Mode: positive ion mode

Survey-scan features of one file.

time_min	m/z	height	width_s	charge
0.70	223.988	3.8e2	4	-
0.70	182.961	3.3e2	4	-
0.70	112.007	2.7e2	4	-
0.70	640.883	2.0e2	3	1
0.70	638.881	1.7e2	3	-
0.70	114.989	1.6e2	4	1
0.70	413.881	1.3e2	3	-
0.70	383.936	9.8e1	2	-
0.70	202.973	8.6e1	3	-
0.70	299.901	8.1e1	2	-
0.70	414.887	6.1e1	3	-
0.70	100.026	5.5e1	3	-
0.71	110.000	7.4e2	3	-
0.71	111.010	2.6e2	4	-
0.71	200.974	2.5e2	4	-
0.71	129.039	1.7e2	4	-
0.71	213.917	1.5e2	4	-
0.71	128.021	1.4e2	4	-
0.71	225.988	1.3e2	3	-
0.71	224.992	1.3e2	4	-
0.71	183.964	1.3e2	3	-
0.71	254.943	1.2e2	4	-
0.71	184.962	1.1e2	4	1
0.71	151.036	1.0e2	5	-
0.71	243.021	1.0e2	3	-
0.71	671.836	8.2e1	3	-
0.71	201.976	7.9e1	3	-
0.71	270.948	6.6e1	4	-
0.71	112.968	6.5e1	4	-
0.72	140.962	1.6e2	4	-
0.72	214.914	7.4e1	4	-
0.72	231.925	6.3e1	4	-
0.75	320.867	4.3e2	2	-
0.77	1130.469	1.4e2	3	1
0.77	1081.494	7.2e1	2	1
0.77	1039.508	6.8e1	3	1
0.78	878.576	2.6e2	3	-
0.78	962.542	2.3e2	3	1
0.78	880.577	2.2e2	2	-
0.78	1132.465	1.7e2	3	-
0.78	274.875	1.4e2	3	-
0.78	1468.303	1.0e2	3	-
0.78	1089.483	9.6e1	2	1
0.78	778.643	9.2e1	5	-
0.78	946.568	8.7e1	3	-
0.78	1032.529	8.4e1	3	-
0.78	1386.345	7.9e1	3	-
0.78	864.608	7.8e1	3	-
0.78	1030.526	7.2e1	2	-
0.78	1215.420	7.1e1	2	-
0.78	1123.476	6.5e1	2	-
0.78	1165.464	6.5e1	2	-
0.78	1200.439	6.2e1	2	-
0.78	1250.410	6.2e1	3	-
0.78	780.642	6.0e1	5	-
0.78	358.837	5.6e1	4	-
0.79	290.843	2.9e3	3	-
0.79	542.727	1.7e3	3	-
0.79	206.878	1.6e3	2	-
0.79	458.767	1.3e3	3	-
0.79	292.846	1.0e3	3	1
0.79	122.922	9.6e2	3	-
0.79	544.727	8.9e2	3	-
0.79	460.767	6.4e2	2	-
0.79	208.884	5.7e2	3	-
0.79	626.694	3.2e2	2	-
0.79	710.656	3.2e2	2	-
0.79	794.618	2.8e2	2	-
0.79	374.809	2.5e2	3	-
0.79	526.756	2.4e2	3	-
0.79	796.618	2.2e2	3	-
0.79	124.924	2.1e2	4	-
0.79	1046.503	1.9e2	3	-
0.79	1216.426	1.6e2	2	-
0.79	1050.501	1.3e2	4	-
0.79	291.852	1.3e2	3	-
0.79	1300.391	1.2e2	3	-
0.79	1384.353	1.1e2	3	-
0.79	966.541	1.1e2	2	-
0.79	1218.417	1.0e2	3	-
0.79	1005.517	9.9e1	3	-
0.79	862.596	9.1e1	3	-
0.79	694.682	8.6e1	2	-
0.79	798.613	8.4e1	3	-
0.79	714.653	7.0e1	2	-
0.79	1258.402	6.9e1	3	-
0.79	548.694	1.3e2	3	-
0.79	210.886	5.8e1	3	-
0.81	212.850	4.0e2	2	-
0.81	175.118	1.2e2	2	-
0.82	185.032	5.8e2	2	-
0.82	446.759	2.2e2	2	-
0.82	105.112	9.6e1	2	-
0.83	147.075	5.0e2	4	-
0.83	310.827	2.2e2	2	-
0.83	133.060	1.4e2	2	-
0.83	305.136	1.2e2	3	-
0.83	134.045	8.6e1	2	-
0.85	130.047	4.5e2	5	1
0.85	258.111	1.5e2	3	-
0.85	148.057	5.5e2	2	-
0.85	104.070	1.7e2	3	-
0.85	102.056	1.2e2	4	-
0.87	104.105	2.4e2	5	-
0.87	219.027	1.4e2	3	-
0.87	215.019	7.6e1	3	-
0.89	455.115	9.0e2	3	-
0.90	457.112	1.3e2	4	-
0.90	138.053	3.0e2	3	-
0.92	263.015	3.8e2	7	-
0.92	517.006	6.9e1	2	-
0.92	161.094	6.3e1	3	-
0.93	116.069	3.0e2	3	-
0.94	543.132	6.6e2	3	1
0.94	382.081	5.9e2	5	-
0.94	383.080	4.8e2	5	1
0.94	343.125	2.6e2	3	-
0.94	490.179	2.2e2	3	-
0.94	523.187	1.0e2	2	-
0.94	489.188	9.1e1	5	-
0.95	325.113	5.1e2	2	-
0.95	335.065	3.5e2	2	-
0.95	127.038	2.8e2	3	-
0.95	276.121	2.1e2	3	-
0.95	145.050	1.9e2	3	-
0.95	123.055	1.3e2	2	-
0.95	1065.316	1.2e2	3	1
0.95	261.039	1.1e2	5	-
0.95	489.195	9.5e1	5	-
0.95	1407.436	8.5e1	3	1
0.95	514.132	7.9e1	3	-
0.95	713.194	5.6e1	2	-
0.96	723.196	3.0e2	4	-
0.96	738.150	1.6e2	3	1
0.96	576.100	1.1e2	4	-
0.96	396.035	1.0e2	6	1
0.96	277.108	8.8e1	3	-
0.96	152.055	6.9e1	3	-
0.96	134.045	5.4e1	5	-
0.96	836.129	6.4e1	3	-
0.97	365.108	1.5e2	5	1
0.99	517.013	7.5e1	4	-
1.02	118.086	6.7e1	6	-
1.03	118.089	7.3e1	5	-
1.11	277.973	7.0e1	7	1
1.21	104.107	5.9e1	5	1
1.26	152.058	7.2e1	4	-
1.29	118.087	1.2e2	3	-
1.29	484.122	7.6e1	2	-
1.30	348.071	9.7e1	3	-
1.30	146.093	6.9e1	2	-
1.30	277.032	6.8e1	4	-
1.42	133.032	8.4e1	4	-
1.43	150.058	1.3e2	5	1
1.45	169.010	4.9e2	3	-
1.45	337.089	2.4e2	3	-
1.45	462.979	2.4e2	2	1
1.45	461.973	2.0e2	2	-
1.45	113.023	1.8e2	3	-
1.45	143.035	1.5e2	3	-
1.45	125.022	1.4e2	3	-
1.45	141.018	1.2e2	3	1
1.45	222.060	1.1e2	4	-
1.46	450.981	8.2e1	3	1
1.47	322.086	1.2e2	6	-
1.48	393.985	2.4e2	3	-
1.48	129.017	2.2e2	3	-
1.48	139.003	1.8e2	4	-
1.48	111.008	5.6e1	4	-
1.55	130.050	7.5e1	4	-
1.56	322.084	1.4e2	7	2
1.61	123.044	2.3e2	6	1
1.62	165.054	2.2e2	6	-
1.79	141.959	8.2e1	23	-
1.83	113.034	2.0e2	4	-
1.86	182.078	4.4e2	4	-
1.86	165.054	2.9e2	3	1
1.86	484.118	8.1e1	6	-
1.86	123.045	6.7e1	3	-
1.86	147.043	6.0e1	3	-
1.87	136.076	1.6e2	3	-
1.87	613.163	1.6e2	4	1
1.87	484.111	9.3e1	5	1
1.87	308.088	8.3e1	4	-
1.88	307.079	3.0e2	4	2
1.88	346.055	1.4e2	3	-
1.88	101.023	1.0e2	3	-
1.95	348.069	3.7e2	4	1
1.95	132.101	3.2e2	3	-
1.97	136.060	5.2e2	4	1
1.97	269.109	4.9e2	3	-
2.04	132.098	4.6e2	2	-
2.05	152.056	9.9e1	4	-
2.11	153.018	9.1e1	4	-
2.11	385.997	6.7e1	3	-
2.16	229.154	7.3e1	4	-
2.21	141.960	7.9e1	24	-
2.37	158.965	6.4e1	7	-
2.54	166.083	5.1e2	4	-
2.55	120.078	4.7e2	2	-
2.55	167.091	8.8e1	3	-
2.55	121.085	6.4e1	3	-
2.57	171.031	5.9e1	2	-
2.66	281.150	6.0e1	3	-
2.67	141.960	6.2e1	7	-
2.71	220.118	2.3e2	2	-
2.75	171.029	7.2e1	3	-
2.85	219.052	9.8e1	4	-
2.85	203.140	6.6e1	3	-
2.93	474.177	2.6e2	2	-
3.01	113.965	6.0e1	63	-
3.14	448.196	3.0e2	3	1
3.20	205.097	1.5e2	2	-
3.20	188.071	2.7e2	3	1
3.23	307.172	5.4e1	4	-
3.29	359.234	5.5e1	3	-
3.32	113.966	6.0e1	21	-
3.33	231.167	6.3e1	4	-
3.49	141.960	7.0e1	81	-
3.60	581.148	2.1e3	3	1
3.60	113.967	5.8e1	8	-
3.75	113.964	5.8e1	10	-
3.79	563.137	1.4e2	5	-
3.80	582.154	2.3e3	3	1
3.80	1161.297	1.7e2	3	1
3.80	613.143	1.7e2	4	1
3.80	580.145	1.7e2	3	-
3.80	579.138	1.0e2	3	-
3.80	608.107	9.1e1	4	-
3.80	1742.473	6.5e1	3	-
3.80	1741.440	6.0e1	3	-
3.81	1214.224	7.3e1	3	1
3.81	634.065	5.8e1	7	-
3.88	1129.305	6.6e1	2	-
3.90	565.150	3.8e3	4	1
3.90	547.144	9.2e1	4	1
3.90	233.089	7.9e1	3	-
3.92	665.076	7.5e1	3	-
3.92	611.158	4.7e3	3	1
3.92	664.081	1.4e2	4	-
3.92	449.111	1.0e2	3	-
3.92	610.159	9.5e1	3	-
3.97	757.223	6.1e1	4	-
3.97	727.216	1.0e2	4	-
4.00	595.168	9.0e1	3	-
4.02	113.966	5.7e1	12	-
4.05	245.191	8.7e1	4	-
4.05	664.073	7.6e1	5	-
4.05	665.085	6.0e1	6	-
4.06	566.158	4.0e3	4	1
4.06	547.144	4.2e2	3	1
4.06	1693.464	3.8e2	3	1
4.06	1129.310	3.5e2	3	1
4.06	1183.224	1.5e2	4	1
4.06	565.723	1.2e2	3	-
4.06	592.111	8.0e1	4	-
4.06	1696.473	7.0e1	3	-
4.06	1976.028	6.9e1	2	-
4.07	618.071	8.7e1	5	-
4.07	1747.374	7.8e1	3	-
4.07	619.077	6.3e1	6	-
4.09	339.071	7.9e1	4	-
4.10	611.155	6.2e1	5	-
4.12	449.107	1.0e3	3	1
4.14	587.137	5.6e1	5	-
4.15	618.070	9.2e1	4	1
4.16	565.146	5.2e3	4	-
4.16	566.159	1.8e3	4	1
4.16	547.146	1.8e2	4	-
4.16	1129.300	6.5e1	3	1
4.17	1182.215	7.3e1	4	1
4.17	592.117	6.4e1	3	2
4.24	463.125	6.3e2	3	1
4.25	235.172	1.1e3	2	-
4.25	236.184	2.9e2	3	-
4.28	649.083	1.6e2	4	-
4.29	596.171	3.3e3	3	1
4.29	1242.245	1.6e2	3	1
4.30	433.116	3.4e2	3	1
4.30	617.151	6.8e1	3	-
4.30	648.076	2.2e2	4	-
4.34	480.224	1.3e2	3	1
4.39	757.200	5.8e2	3	1
4.39	595.168	5.7e2	4	-
4.39	566.157	5.6e1	4	-
4.40	566.165	6.5e1	7	-
4.41	482.240	1.4e2	3	1
4.42	626.182	2.1e3	3	1
4.42	787.209	5.1e2	2	1
4.42	678.093	1.7e2	3	-
4.42	463.125	1.3e2	5	1
4.42	679.097	1.3e2	3	-
4.42	1302.270	7.4e1	2	-
4.45	535.146	6.3e2	3	1
4.48	579.175	1.5e2	4	-
4.56	433.115	4.3e2	3	-
4.62	581.160	6.6e1	4	-
4.65	503.194	8.8e1	5	-
4.66	593.152	6.7e1	3	-
4.69	147.046	1.5e2	3	-
4.69	429.121	9.8e1	3	-
4.70	447.129	8.7e2	3	1
4.71	463.125	1.8e2	4	-
4.74	450.116	9.2e1	3	1
4.74	669.169	2.7e2	3	-
4.76	479.125	7.5e1	3	1
4.80	141.961	8.0e1	62	-
4.80	577.157	5.7e1	11	-
4.85	801.226	1.3e3	3	1
4.85	147.046	7.5e1	4	-
4.85	477.142	4.1e2	3	1
4.86	741.205	1.6e3	3	1
4.87	331.085	1.8e2	4	1
4.87	493.136	1.5e2	3	-
4.88	771.218	3.6e3	4	1
4.91	655.191	1.6e2	3	1
4.96	182.192	5.4e1	3	-
5.02	130.966	6.6e1	10	-
5.03	639.195	2.4e2	4	1
5.07	609.187	7.5e1	3	-
5.09	577.155	5.7e2	4	1
5.11	578.159	1.6e2	4	-
5.12	625.181	2.9e2	3	1
5.12	741.208	1.6e2	3	-
5.14	595.169	9.5e1	3	-
5.16	771.217	1.1e2	4	-
5.18	639.186	5.6e1	4	-
5.29	493.125	3.3e3	3	-
5.29	494.136	9.9e2	4	1
5.29	985.266	4.9e2	3	1
5.29	1039.187	8.6e1	3	-
5.29	492.130	7.2e1	4	-
5.29	592.050	6.1e1	4	1
5.30	588.088	7.0e1	5	-
5.30	331.088	6.6e1	4	1
5.33	463.125	3.9e2	3	1
5.39	128.953	5.6e1	32	-
5.45	141.961	6.6e1	5	-
5.49	111.019	6.0e1	23	-
5.50	130.969	5.6e1	16	-
5.50	831.238	1.2e2	4	1
5.52	493.137	1.8e2	4	1
5.53	689.210	1.8e2	4	-
5.56	801.228	5.9e1	5	-
5.65	659.203	8.6e1	5	-
5.66	128.954	5.9e1	6	-
5.67	141.960	9.1e1	15	-
5.72	130.970	6.2e1	7	-
5.72	689.212	2.0e2	4	1
5.78	411.045	1.5e2	6	-
5.79	411.038	1.4e2	4	1
5.85	113.965	8.2e1	123	1
6.08	158.963	1.2e2	47	-
6.09	130.968	6.6e1	19	-
6.15	141.960	8.3e1	23	-
6.30	158.964	1.2e2	9	-
6.42	130.969	6.9e1	15	-
6.55	158.962	1.2e2	13	-
6.55	130.968	6.7e1	123	-
6.63	128.953	5.8e1	42	-
6.72	141.960	9.1e1	50	-
6.80	113.966	8.3e1	67	-
7.02	158.963	1.4e2	40	-
7.09	331.085	2.8e2	9	-
7.10	331.081	3.1e2	7	-
7.11	195.138	6.5e1	4	-
7.14	527.156	8.0e1	5	1
7.16	141.961	8.1e1	11	-
7.19	276.208	6.6e1	3	-
7.19	266.059	5.6e1	8	-
7.20	275.201	3.2e2	8	-
7.20	293.213	2.1e2	8	-
7.20	710.376	1.1e2	5	-
7.20	351.219	1.0e2	4	-
7.20	195.140	8.9e1	4	-
7.26	128.954	6.2e1	50	-
7.31	186.960	5.6e1	14	-
7.32	141.961	9.2e1	19	-
7.63	307.092	5.4e1	8	-
7.64	295.229	1.4e2	9	-
7.64	195.137	1.0e2	9	1
7.64	714.404	5.6e1	6	-
7.64	277.218	8.4e1	10	-
7.70	113.965	7.6e1	10	-
7.80	141.961	1.0e2	124	-
7.82	158.964	1.4e2	5	-
7.95	158.963	1.4e2	188	-
7.98	567.322	6.5e1	12	-
8.00	638.244	5.7e1	7	-
8.02	549.309	1.2e2	13	1
8.04	128.953	6.5e1	21	-
8.40	130.968	6.4e1	30	-
8.41	186.961	5.7e1	11	-
8.43	128.954	6.4e1	55	-
8.68	113.966	8.3e1	245	-
8.91	141.963	8.5e1	5	-
8.95	130.968	6.2e1	32	-
9.02	141.963	1.0e2	5	-
9.12	432.241	9.6e1	19	1
9.13	387.184	2.6e2	14	1
